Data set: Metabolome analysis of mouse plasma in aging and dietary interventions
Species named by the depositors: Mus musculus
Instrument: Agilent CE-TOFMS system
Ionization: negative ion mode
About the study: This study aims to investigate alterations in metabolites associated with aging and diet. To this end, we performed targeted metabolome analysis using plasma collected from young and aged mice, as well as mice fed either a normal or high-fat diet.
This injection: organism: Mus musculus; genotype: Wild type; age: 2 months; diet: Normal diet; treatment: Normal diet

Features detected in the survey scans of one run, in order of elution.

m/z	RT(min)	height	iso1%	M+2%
119.771	23.46	9.5e3	-	-
120.977	23.46	2.4e3	-	-
61.299	23.46	2.1e3	-	-
61.792	23.47	1.5e3	-	-
58.553	23.48	3.1e3	-	-
60.854	23.48	2.7e3	-	-
121.438	23.48	1.8e3	-	-
62.131	23.48	1.4e3	-	-
60.826	23.50	2.7e3	-	-
92.654	23.50	1.6e3	-	-
118.249	23.51	2.1e3	-	-
92.218	23.52	4.4e3	-	-
118.894	23.52	1.7e3	-	-
61.719	23.52	1.7e3	-	-
58.713	23.55	4.3e3	-	-
58.914	23.55	4.3e3	-	-
60.582	23.55	3.6e3	-	-
106.021	23.55	1.8e3	-	-
60.166	23.56	7.2e3	-	-
120.818	23.56	2.7e3	-	-
72.994	23.56	1.4e3	-	-
61.828	23.56	1.4e3	-	-
120.173	23.57	7.4e3	-	-
60.148	23.57	7.1e3	-	-
118.933	23.57	1.7e3	-	-
61.130	23.58	2.7e3	-	-
144.991	23.58	2.0e3	-	-
120.274	23.59	5.5e3	-	-
58.642	23.59	3.9e3	-	-
120.920	23.59	2.4e3	-	-
194.989	23.59	2.3e3	-	-
61.568	23.59	1.7e3	-	-
58.976	23.60	4.2e3	-	-
58.892	23.60	4.1e3	-	-
120.498	23.60	3.8e3	-	-
60.690	23.61	3.3e3	-	-
121.246	23.61	2.2e3	-	-
144.995	23.62	2.1e3	-	-
121.733	23.62	1.5e3	-	-
122.047	23.64	2.9e3	-	-
